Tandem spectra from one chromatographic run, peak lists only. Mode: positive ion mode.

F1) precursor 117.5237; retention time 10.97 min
114.021 41
112.955 36
94.936 30
76.934 100

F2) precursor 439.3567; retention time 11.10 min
439.362 100
437.331 8
437.243 6
433.215 5
422.325 9
413.825 7
374.803 5
357.808 5
297.264 6
278.897 5
213.159 6
205.175 6
199.149 6
196.195 9
191.181 5
173.119 6
157.107 5
156.984 5

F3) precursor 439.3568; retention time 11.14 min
439.362 100
437.243 9
409.236 8
402.242 9
385.970 6
373.817 6
288.238 10
261.186 8
207.173 12
201.172 6
191.148 10
177.166 6
175.127 10
159.117 11
147.118 6
145.103 9
133.103 7
119.024 6

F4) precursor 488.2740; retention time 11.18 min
488.272 100
398.239 3
353.204 2
349.157 7
336.195 7
335.188 24
318.180 3
317.182 20
279.128 3
228.061 3
219.054 4
201.009 3
190.008 3
109.029 2
93.067 3
91.042 3
85.028 3
81.068 6

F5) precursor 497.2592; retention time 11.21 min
495.755 13
494.276 20
461.289 14
341.041 15
337.149 38
335.273 16
335.153 100
332.158 69
276.959 13
243.053 19
241.066 15
225.046 18
213.038 13
189.006 14
174.991 15
169.013 15
167.041 21
157.018 28

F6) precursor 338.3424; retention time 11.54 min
322.326 40
321.314 51
304.700 67
290.879 42
268.262 27
245.230 51
236.889 100
213.164 44
210.191 51
167.072 40
156.143 93
153.131 47
142.123 49
139.986 36
106.914 49
84.089 49
83.088 44
80.944 36

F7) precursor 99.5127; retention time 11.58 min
97.011 100
89.949 12

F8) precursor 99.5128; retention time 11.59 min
98.011 29
97.006 100
83.996 73
74.936 38

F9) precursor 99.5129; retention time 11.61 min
97.009 100
88.005 34
83.996 14

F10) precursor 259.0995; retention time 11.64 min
259.096 100
256.895 15
253.906 14
252.915 13
243.064 12
238.885 13
235.899 24
233.895 13
231.015 10
230.173 11
228.080 9
210.882 9
207.905 10
205.055 20
178.994 9
171.083 8
135.117 10
113.963 8

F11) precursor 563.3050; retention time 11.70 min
563.303 100
535.299 5
535.270 5
534.268 4
520.273 5
465.817 3
461.234 12
448.264 5
447.219 9
435.256 10
433.240 7
433.199 5
421.224 4
420.223 4
414.843 4
405.212 4
366.904 4
310.324 4

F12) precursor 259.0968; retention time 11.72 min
259.100 100
257.297 6
252.966 8
241.852 7
235.894 12
230.890 5
229.052 10
227.069 8
225.898 5
217.085 10
205.052 7
202.030 6
199.075 6
194.867 9
189.879 6
187.087 9
129.062 7
117.964 7

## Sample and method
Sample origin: Citrus sinensis
Acquired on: maXis 4G
Preparation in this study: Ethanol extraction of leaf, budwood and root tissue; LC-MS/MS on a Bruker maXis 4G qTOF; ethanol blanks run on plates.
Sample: material: Leaf; strain: Hamlin scion; extract: ethanol; genotype: rootstock Swingle; setting: orchard grove; health: Survivor; disease rating: 1
Dataset: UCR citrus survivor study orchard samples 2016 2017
